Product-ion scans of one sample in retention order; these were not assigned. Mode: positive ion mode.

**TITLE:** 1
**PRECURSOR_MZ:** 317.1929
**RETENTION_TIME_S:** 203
mass	rel_int
100.9939	130
137.0068	126
145.0155	295
153.0158	150
163.0287	310
174.0757	161
181.0372	466
189.0440	424
196.0826	182
197.0713	136
198.0717	140
207.0560	745
225.0598	178
226.0721	124
227.1210	132
233.0692	410
240.1095	148
241.0997	254
251.0798	615
255.1189	135
277.0985	427
317.1937	999

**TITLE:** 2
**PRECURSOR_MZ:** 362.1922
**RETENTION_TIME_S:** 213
mass	rel_int
121.0994	448
149.0161	999
161.0643	427
197.8908	401
201.0893	624
207.0530	635
247.0788	427
251.0787	687
270.9333	494
331.2174	468
359.1799	468

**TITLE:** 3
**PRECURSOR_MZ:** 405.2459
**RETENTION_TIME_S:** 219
mass	rel_int
91.0545	40
152.0831	22
163.0255	23
177.1142	23
189.0372	24
196.0856	23
205.0716	21
206.1150	23
217.1061	31
218.0929	35
233.0768	31
251.0720	23
277.0938	31
313.1212	27
339.2263	24
359.2425	35
403.2147	76
403.7122	21
405.2458	999

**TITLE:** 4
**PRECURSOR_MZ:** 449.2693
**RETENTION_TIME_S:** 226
mass	rel_int
135.1156	39
141.0212	38
145.0990	99
147.1147	94
159.1194	74
162.1379	34
163.1493	36
173.1323	90
185.1351	29
186.0993	40
199.1465	30
213.1216	32
225.9839	31
255.1641	48
255.2090	741
256.2122	71
273.2170	34
274.1405	39
283.2099	29
287.0994	31
331.2252	30
449.2697	999

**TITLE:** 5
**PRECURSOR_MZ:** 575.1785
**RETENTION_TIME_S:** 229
mass	rel_int
144.1052	48
154.0874	52
257.1222	57
265.0646	180
266.0743	39
267.0634	70
279.0752	41
280.0890	217
292.0866	115
333.0702	54
335.0944	943
336.0975	250
337.0910	304
337.1418	46
338.0975	88
353.0981	77
381.1373	999
382.1366	188
383.1352	245
384.1388	58
399.1423	46
575.1781	60

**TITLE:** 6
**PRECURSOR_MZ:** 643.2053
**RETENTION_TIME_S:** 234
mass	rel_int
221.1267	102
247.0520	999
248.0568	166
249.0498	358
250.0538	39
423.0815	31

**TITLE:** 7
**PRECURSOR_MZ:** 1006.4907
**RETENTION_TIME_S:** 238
mass	rel_int
110.0706	299
155.0809	183
235.1167	127
263.1400	999
264.1415	125
301.1306	96
310.1408	126
367.2343	348
368.2354	100
395.1877	96
395.2314	483
400.2020	185
409.2077	225
464.2085	193
549.2956	123
563.2838	213
564.2868	158
792.3464	120
808.8752	248
809.3752	281
842.4039	117
1006.4908	660

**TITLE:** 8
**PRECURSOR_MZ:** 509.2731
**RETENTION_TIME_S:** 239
mass	rel_int
135.1185	99
141.0178	95
149.1306	159
157.0981	86
159.1160	81
165.0702	173
166.0777	176
171.1215	95
185.1313	124
201.0461	999
203.0437	723
211.1516	88
213.1605	90
253.1909	116
255.2127	117
267.2029	90
271.2047	95
279.2061	254
295.2091	113
297.2191	269
315.2343	195
509.2711	84

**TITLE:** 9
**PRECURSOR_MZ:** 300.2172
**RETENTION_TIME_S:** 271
mass	rel_int
100.0775	384
128.0705	865
129.0735	169
136.0806	45
142.0861	999
143.0905	100
169.0746	48
172.0777	48
175.1097	68
180.1014	66
188.0917	238
197.1063	85
211.0876	74
211.1225	55
212.1307	83
224.1021	70
225.1005	124
229.0820	59
239.1227	88
240.1224	62
254.2134	149
257.1404	56

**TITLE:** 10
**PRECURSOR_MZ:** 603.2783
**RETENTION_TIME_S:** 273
mass	rel_int
138.0583	94
147.9906	64
180.1023	186
182.0797	96
242.9908	62
285.1228	85
297.1202	91
299.1367	252
301.1530	132
357.1817	999
358.1830	213
376.1978	69
406.1727	224
420.1941	436
421.2002	134
476.2099	92
478.1975	617
479.1990	482
479.2456	124
480.2099	376
481.2118	66
603.2775	89

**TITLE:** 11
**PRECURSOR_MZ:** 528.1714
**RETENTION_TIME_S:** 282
mass	rel_int
165.0706	99
166.0762	179
201.0473	999
202.0494	198
203.0450	257
204.0506	32

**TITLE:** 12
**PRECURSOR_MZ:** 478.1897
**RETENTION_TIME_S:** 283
mass	rel_int
165.0712	140
166.0766	268
167.0870	35
193.0751	46
201.0487	999
202.0502	79
203.0432	250

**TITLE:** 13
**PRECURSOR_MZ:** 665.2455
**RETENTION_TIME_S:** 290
mass	rel_int
172.0793	255
188.0713	461
205.0978	371
215.0813	169
229.0975	128
233.0920	567
251.1185	160
291.0986	276
299.1029	196
315.1005	999
315.1326	793
316.1090	139
316.1347	162
425.1358	322
443.1422	585
467.2061	229
488.2663	135
511.1964	680
512.2039	320
528.1988	292
529.2121	575
530.2136	231

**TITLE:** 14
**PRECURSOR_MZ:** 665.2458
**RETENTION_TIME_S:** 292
mass	rel_int
187.0883	145
188.0726	620
189.1012	188
205.0976	346
229.0977	207
232.0835	143
233.0922	394
315.0994	978
315.1337	999
316.1384	152
333.1026	215
341.1069	148
425.1347	293
443.1422	400
444.1466	160
461.1555	186
467.2063	180
511.1915	356
512.2106	143
528.2054	164
529.2109	355
622.0234	231

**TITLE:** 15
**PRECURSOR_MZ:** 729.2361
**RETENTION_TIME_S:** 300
mass	rel_int
87.0415	61
159.0932	122
184.0758	110
207.1156	79
259.0627	59
278.0516	117
287.0535	95
305.0643	62
307.0508	56
323.0813	767
324.0858	118
337.1844	63
397.2755	60
499.1420	225
500.1578	77
517.0510	65
517.1514	999
518.1580	258
519.1523	88
540.1669	67
725.4686	112
726.4541	146

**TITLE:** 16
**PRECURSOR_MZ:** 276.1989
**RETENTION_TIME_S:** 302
mass	rel_int
107.0885	56
141.0122	79
153.0693	49
171.0369	51
173.0518	149
183.0383	55
201.0473	444
219.0575	999

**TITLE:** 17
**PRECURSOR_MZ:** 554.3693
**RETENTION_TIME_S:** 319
mass	rel_int
83.0519	54
97.0654	100
98.0936	149
113.0611	76
116.0722	253
123.0805	109
137.0936	78
158.0894	175
158.1172	999
172.1355	91
193.1618	57
233.1532	309
277.2786	60
342.2327	102
363.2820	55
413.2346	78
494.1181	59

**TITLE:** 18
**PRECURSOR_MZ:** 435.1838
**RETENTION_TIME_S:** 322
mass	rel_int
165.0700	126
166.0778	325
167.0828	61
201.0466	999
202.0495	136
203.0443	285

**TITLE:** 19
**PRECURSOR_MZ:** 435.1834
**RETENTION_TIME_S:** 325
mass	rel_int
107.0902	60
161.1313	58
166.0754	170
191.0393	54
201.0456	999
203.0484	105
209.0198	59
250.9937	58
262.0302	52
281.1013	72
282.1157	61
299.1199	211
355.1462	66

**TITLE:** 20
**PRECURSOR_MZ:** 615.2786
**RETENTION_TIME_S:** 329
mass	rel_int
109.0983	62
137.1292	52
151.0962	55
161.1338	66
171.1219	52
213.1651	83
215.1842	70
227.1796	78
229.1899	56
253.1916	79
255.2034	58
281.2253	59
285.1230	292
299.1396	999
300.1452	212
313.1510	71
317.1566	114
365.3215	675
366.3225	188
367.3254	81
383.3320	127
398.2487	50

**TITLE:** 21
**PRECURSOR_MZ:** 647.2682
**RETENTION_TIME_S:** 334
mass	rel_int
190.0873	56
205.0974	58
207.1143	43
255.1133	105
285.1228	34
286.1324	58
299.1392	999
300.1418	183
301.1169	74
327.1316	80
329.1493	63
331.1278	50
413.1710	36
441.1661	113
442.1670	36
443.1784	86
515.2310	35
647.2711	252

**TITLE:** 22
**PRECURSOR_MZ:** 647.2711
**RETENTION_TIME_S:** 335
mass	rel_int
115.0394	31
190.0865	69
205.0970	66
255.1125	86
271.1059	34
271.1435	32
283.1105	39
285.1250	39
286.1304	50
299.1390	999
300.1422	194
301.1187	94
327.1321	96
329.1482	46
331.1287	38
411.1579	30
413.1714	44
441.1646	135
442.1653	34
443.1812	124
444.1866	30
647.2715	231

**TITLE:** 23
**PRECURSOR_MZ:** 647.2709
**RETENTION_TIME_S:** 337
mass	rel_int
115.0392	47
148.0767	32
190.0855	65
205.0970	62
229.0982	35
255.1118	88
271.1079	38
285.1236	37
286.1313	61
299.1386	999
300.1434	205
301.1181	84
313.1544	34
326.1281	38
327.1325	134
329.1495	45
331.1277	33
413.1695	39
441.1643	108
443.1805	99
647.2712	167

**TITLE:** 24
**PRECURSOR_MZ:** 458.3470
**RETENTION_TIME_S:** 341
mass	rel_int
85.0303	393
95.0874	202
109.1028	61
135.1162	87
144.1036	130
149.1309	90
153.1297	92
161.1269	78
163.1520	70
175.0156	52
213.1147	51
233.2325	168
247.0819	55
251.2365	172
279.2279	113
297.2407	144
315.2541	249
316.2577	61
353.2646	88
381.2625	59
382.2708	53
458.3488	999

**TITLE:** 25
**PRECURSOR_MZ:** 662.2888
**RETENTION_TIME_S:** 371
mass	rel_int
190.0882	47
205.0965	74
255.1143	115
271.1067	31
299.1008	34
299.1420	35
300.1464	58
301.1524	42
313.1542	999
314.1584	201
315.1340	120
329.1505	40
340.1431	38
341.1507	91
383.1570	34
427.1884	45
455.1816	135
456.1795	38
457.1968	104
458.1989	38
662.2906	104

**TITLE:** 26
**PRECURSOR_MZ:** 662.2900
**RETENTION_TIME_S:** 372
mass	rel_int
190.0857	40
205.0965	40
227.1175	36
229.0972	47
255.1140	177
283.1064	43
299.1326	43
300.1474	91
301.1547	39
313.1545	999
314.1582	242
315.1337	96
329.1488	43
331.1313	48
340.1446	51
341.1496	118
342.1535	36
427.1836	52
455.1819	128
456.1859	48
457.1920	104
662.2947	92

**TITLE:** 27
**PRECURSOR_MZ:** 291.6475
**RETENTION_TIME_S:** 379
mass	rel_int
104.1068	357
112.9908	170
125.0015	218
130.9959	53
136.9325	89
149.0130	164
154.9412	98
162.9439	108
163.0157	57
167.0233	99
172.9534	155
180.9549	124
181.0338	53
184.0737	999
190.9618	450
192.9534	129
198.9681	233
216.9792	694
228.9788	181
244.0259	68
246.9894	54
258.0412	59

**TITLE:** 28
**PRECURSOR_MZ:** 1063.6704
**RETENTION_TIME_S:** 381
mass	rel_int
104.1071	264
184.0732	523
483.2487	56
502.3280	56
520.3391	999
521.3428	264
522.3464	42
526.3284	50
542.3207	125
543.3256	44
544.3389	918
545.3419	270
546.3461	47
1063.6687	156

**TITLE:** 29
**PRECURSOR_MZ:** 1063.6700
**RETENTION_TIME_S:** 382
mass	rel_int
104.1077	632
105.1071	33
184.0736	753
483.2496	222
484.2509	96
502.2759	37
502.3251	100
503.3349	37
520.3395	909
521.3425	419
522.3503	40
526.3379	68
534.3495	39
542.3183	498
543.3206	143
544.3379	999
545.3384	345
546.3455	45
566.3202	53
752.5609	38
1061.6274	44
1063.6675	89

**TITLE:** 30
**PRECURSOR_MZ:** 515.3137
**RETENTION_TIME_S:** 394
mass	rel_int
86.0968	31
104.1073	657
146.9820	184
163.0163	32
184.0725	96
198.9673	37
216.9799	97
228.9782	32
240.0992	57
313.2729	400
314.2765	35
334.9601	44
449.1986	54
459.2477	999
460.2492	51
478.2630	44
478.3291	172
479.3341	41

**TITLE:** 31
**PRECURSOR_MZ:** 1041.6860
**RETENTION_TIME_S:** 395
mass	rel_int
104.1072	255
184.0736	497
478.3284	73
496.3399	999
497.3432	238
498.3470	47
518.3218	53
528.3464	42
546.3550	907
547.3586	281
548.3628	41
1041.6852	125

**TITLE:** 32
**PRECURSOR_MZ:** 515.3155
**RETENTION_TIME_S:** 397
mass	rel_int
86.0972	36
104.1072	585
146.9595	30
146.9811	278
184.0725	90
216.9795	74
240.1032	32
313.2736	257
459.2476	999
460.2552	83
478.3256	44

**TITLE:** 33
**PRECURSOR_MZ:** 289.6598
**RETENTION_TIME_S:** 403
mass	rel_int
104.1085	283
125.0012	225
181.0273	89
184.0748	423
185.0742	98
186.9234	81
188.9230	353
196.9330	325
206.9297	103
214.9411	999
231.9282	285
231.9554	233
232.9540	215
237.9912	373
240.0985	141
240.9577	136
252.9539	149
256.0056	851
258.0184	172
270.9680	175
272.9908	179
274.0157	266

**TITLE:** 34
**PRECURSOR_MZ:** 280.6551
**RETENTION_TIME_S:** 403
mass	rel_int
86.0943	107
104.1079	356
112.9909	171
125.0013	217
131.0022	126
136.9312	166
149.0117	167
154.9426	158
162.9463	121
163.0174	77
167.0227	51
172.9547	187
180.9575	93
184.0742	999
185.0741	58
190.9628	466
192.9581	80
198.9688	207
210.9651	100
214.9618	57
216.9787	642
228.9798	172

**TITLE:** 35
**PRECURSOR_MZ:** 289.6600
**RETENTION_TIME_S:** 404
mass	rel_int
86.0924	105
102.0899	136
104.1095	141
125.0025	124
142.9791	95
181.0267	158
184.0726	520
188.9216	177
196.9361	127
206.9339	116
214.9401	999
229.9897	102
231.9324	115
232.9521	193
233.9201	97
237.9916	104
240.1004	146
252.9606	214
256.0037	574
257.0002	99
270.9695	133
274.0089	299

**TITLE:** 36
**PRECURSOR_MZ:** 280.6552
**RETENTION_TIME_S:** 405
mass	rel_int
86.0993	64
104.1081	396
112.9900	199
125.0010	255
131.0021	220
136.9300	122
149.0145	247
154.9398	139
162.9467	144
163.0134	113
172.9527	221
180.9587	132
184.0425	61
184.0740	999
185.0779	80
190.9621	400
198.9659	120
210.9698	69
214.9568	62
216.9791	499
228.9794	149
246.9880	69

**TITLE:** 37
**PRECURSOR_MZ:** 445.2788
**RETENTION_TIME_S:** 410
mass	rel_int
121.0653	97
123.0808	101
141.0551	145
149.0601	227
151.0754	345
152.0785	35
155.0710	36
167.0705	454
169.0499	322
169.0869	157
170.0540	41
177.0538	63
179.0705	45
193.0518	52
195.0652	999
196.0682	114
197.0798	159
213.0760	102
221.0446	53
223.0602	485
224.0653	62
241.0698	168

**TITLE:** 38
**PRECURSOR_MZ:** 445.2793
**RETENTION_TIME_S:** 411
mass	rel_int
121.0653	119
123.0799	160
125.0244	65
141.0550	144
147.0450	59
149.0606	391
151.0756	311
167.0709	505
169.0497	311
169.0864	139
177.0536	84
179.0707	92
193.0488	143
195.0650	999
196.0711	99
197.0811	142
213.0781	76
221.0446	262
223.0604	511
224.0618	58
239.0561	112
241.0717	144

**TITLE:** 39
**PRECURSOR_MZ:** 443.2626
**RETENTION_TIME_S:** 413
mass	rel_int
86.1006	35
123.0777	58
125.0221	47
141.0572	32
147.0454	38
149.0596	179
151.0406	161
151.0762	115
167.0715	100
177.0552	45
179.0338	999
180.0383	66
193.0493	134
195.0667	166
211.0615	88
213.0741	42
221.0448	773
222.0472	115
223.0607	44
239.0536	134
241.0728	41

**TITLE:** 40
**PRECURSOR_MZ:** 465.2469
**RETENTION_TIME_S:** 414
mass	rel_int
140.0684	58
147.1116	76
151.0760	114
167.0698	70
169.0516	107
169.0918	82
170.0985	55
180.0816	57
184.0734	136
195.0687	125
197.0836	98
227.1982	70
241.0621	81
292.2999	55
310.3307	66
409.1919	190
465.2428	999

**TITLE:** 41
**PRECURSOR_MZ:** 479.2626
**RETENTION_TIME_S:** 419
mass	rel_int
107.0912	33
135.0429	34
143.1071	33
155.0100	39
173.0486	41
184.0770	107
225.0452	41
285.1751	43
310.3157	169
318.2060	33
341.3112	101
423.1954	38
424.1862	34
477.2810	76
479.2603	999

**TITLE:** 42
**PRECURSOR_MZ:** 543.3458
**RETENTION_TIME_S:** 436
mass	rel_int
86.0966	39
104.1073	563
146.9812	227
184.0733	190
216.9791	63
240.0965	34
299.0607	172
300.0614	53
334.9547	30
341.3041	239
487.2780	999
488.2765	78
506.3628	87
507.3709	40

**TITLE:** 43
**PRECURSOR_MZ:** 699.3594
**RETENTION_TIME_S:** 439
mass	rel_int
101.0595	69
105.0762	37
129.0857	48
133.0816	75
145.0862	39
147.0489	34
147.0986	51
148.0484	80
149.0263	33
184.0736	999
185.0741	43
187.1353	47
191.1313	74
235.1495	53
333.2262	33
368.4410	38
369.2684	32
487.2718	37
533.3215	32
699.3564	935

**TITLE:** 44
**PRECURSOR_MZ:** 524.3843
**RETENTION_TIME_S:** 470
mass	rel_int
96.0881	67
104.1069	166
125.0018	59
174.9933	39
184.0745	999
185.0785	112
193.0976	260
213.1182	45
218.0459	41
239.2367	40
303.1920	49
313.2811	97
331.2163	61
332.2285	42
337.1167	46
405.2111	94
407.2112	70
409.1784	84
411.1967	91
504.3480	49
506.3596	59
521.3141	111

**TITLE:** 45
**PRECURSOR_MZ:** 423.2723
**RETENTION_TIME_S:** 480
mass	rel_int
86.1001	41
119.0875	38
135.0905	38
151.0108	65
163.0176	87
184.0729	155
273.0006	45
367.1943	231
368.2050	90
423.2707	999

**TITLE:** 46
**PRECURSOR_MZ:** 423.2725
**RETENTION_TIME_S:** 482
mass	rel_int
119.0840	48
184.0771	90
216.9859	51
247.1043	53
367.1974	277
421.2552	73
423.2758	999

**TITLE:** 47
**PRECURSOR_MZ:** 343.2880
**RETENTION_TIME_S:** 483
mass	rel_int
124.9990	185
184.0736	999
185.0762	46
208.2057	37
220.8847	67
256.2654	39
264.2695	469
265.2725	82
283.2633	32

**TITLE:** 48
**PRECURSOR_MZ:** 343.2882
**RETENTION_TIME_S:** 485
mass	rel_int
86.0979	86
104.1055	39
109.0899	33
125.0012	239
184.0741	999
185.0787	80
264.2704	455
265.2705	64

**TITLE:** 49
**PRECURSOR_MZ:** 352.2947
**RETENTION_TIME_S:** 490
mass	rel_int
86.0979	33
125.0012	136
184.0742	999
185.0788	34
264.2701	511
265.2747	122

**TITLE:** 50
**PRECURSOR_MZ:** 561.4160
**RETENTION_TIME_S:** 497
mass	rel_int
163.0154	63
169.0497	59
177.0521	46
184.0715	231
195.0699	69
241.0166	42
258.0061	44
259.0212	50
281.1801	70
283.1851	71
295.1088	46
320.1948	44
339.2554	163
478.3314	121
543.3976	54
559.1360	101
559.4189	76
559.5060	54
561.4155	999

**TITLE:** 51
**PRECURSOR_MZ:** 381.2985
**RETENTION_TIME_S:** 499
mass	rel_int
130.9991	206
140.9848	166
143.0030	138
145.0181	248
149.0116	205
155.0045	151
157.0168	246
167.0386	308
170.9961	300
174.9909	571
176.9881	204
181.0518	168
185.0126	514
187.0048	157
189.0069	999
191.0014	430
192.0041	152
199.0262	564
201.0210	146
203.0219	512
205.0149	143
381.3040	279

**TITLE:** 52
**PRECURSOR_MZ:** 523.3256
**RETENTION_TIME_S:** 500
mass	rel_int
95.0878	8
104.1096	11
168.0658	5
184.0741	147
185.0782	9
197.0652	5
203.0398	7
225.0653	7
264.2720	10
273.0060	8
299.0642	7
300.1604	7
339.2492	12
369.7351	6
393.1852	8
465.2430	24
466.2562	5
467.2627	64
468.2645	11
521.2472	8
521.3104	108
523.3253	999

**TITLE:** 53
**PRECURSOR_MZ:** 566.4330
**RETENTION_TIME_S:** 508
mass	rel_int
104.1072	87
138.1421	69
166.9902	115
203.0170	87
208.9956	145
223.0972	94
233.0198	71
235.0254	118
241.0231	128
247.1721	110
282.2815	82
339.2490	999
340.2562	693
341.2602	158
341.3057	222
342.3106	86
433.2451	191
434.2528	103
435.2365	156
489.2830	147
563.4251	123
564.4255	152

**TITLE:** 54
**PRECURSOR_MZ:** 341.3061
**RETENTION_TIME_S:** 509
mass	rel_int
84.0936	56
91.0564	49
95.0872	61
123.1149	49
125.0021	69
126.0018	49
184.0749	999
236.2474	45
256.2612	86
262.2542	354
264.2697	481
265.2755	103
339.2188	42

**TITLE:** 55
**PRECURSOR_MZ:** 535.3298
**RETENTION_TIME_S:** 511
mass	rel_int
93.0665	68
104.1068	67
107.0901	64
184.0779	380
209.1097	56
233.1609	59
251.0494	73
256.2698	54
282.2780	259
299.0699	74
307.1131	80
355.0758	62
381.3062	59
419.2484	69
535.3260	999

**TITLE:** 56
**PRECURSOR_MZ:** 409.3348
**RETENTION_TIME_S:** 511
mass	rel_int
77.0431	38
100.0809	39
125.0003	132
166.9871	59
177.0924	56
179.1064	36
184.0738	999
185.0040	45
185.0770	99
187.1097	37
191.1124	47
262.2460	50
264.2706	292
265.2749	135
278.2834	45

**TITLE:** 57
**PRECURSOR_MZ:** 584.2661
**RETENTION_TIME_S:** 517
mass	rel_int
227.1192	89
269.1057	55
271.1464	35
286.1323	200
287.1360	36
299.1402	999
300.1433	175

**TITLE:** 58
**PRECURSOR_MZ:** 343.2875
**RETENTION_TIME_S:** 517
mass	rel_int
86.0975	58
91.0568	36
96.0794	65
98.9824	39
124.9999	282
145.0982	56
145.1500	42
184.0749	999
185.0695	52
262.2526	80
264.2692	430
265.2731	110

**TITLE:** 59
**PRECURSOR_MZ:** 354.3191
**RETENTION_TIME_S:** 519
mass	rel_int
86.0989	50
125.0015	152
184.0744	999
185.0775	76
236.2378	34
264.2710	620
265.2725	85

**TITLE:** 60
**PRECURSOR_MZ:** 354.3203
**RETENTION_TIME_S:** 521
mass	rel_int
86.0993	97
96.0812	35
98.9870	36
125.0010	231
184.0748	999
185.0777	80
236.2407	30
262.2594	32
263.2600	30
264.2695	435
265.2762	64

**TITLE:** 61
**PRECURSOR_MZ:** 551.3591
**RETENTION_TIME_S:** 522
mass	rel_int
135.0074	45
165.0923	392
184.0854	47
184.9524	45
223.0672	57
397.1618	45
493.2916	75
495.3018	105
549.3521	111
551.3563	999

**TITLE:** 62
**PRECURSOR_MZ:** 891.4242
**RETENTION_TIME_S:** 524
mass	rel_int
104.0852	22
129.0562	23
147.0475	87
148.0511	51
165.0553	24
184.0733	172
189.0967	21
191.0753	87
193.0705	21
195.0500	31
221.1398	20
227.0969	20
236.1026	26
299.1430	27
300.0663	26
628.5453	29
725.5233	19
891.4280	999

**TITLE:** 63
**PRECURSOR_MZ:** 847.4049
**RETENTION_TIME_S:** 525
mass	rel_int
125.0019	30
147.0482	130
184.0753	843
185.0740	76
191.0721	38
204.0847	31
289.1269	25
299.0640	30
847.3995	999

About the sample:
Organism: Homo sapiens
MS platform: maXis
Sample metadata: material: plasma
Data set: S aureus infection biomarkers
Keywords: GNPS, Metabolomics, plasma, human
Accession: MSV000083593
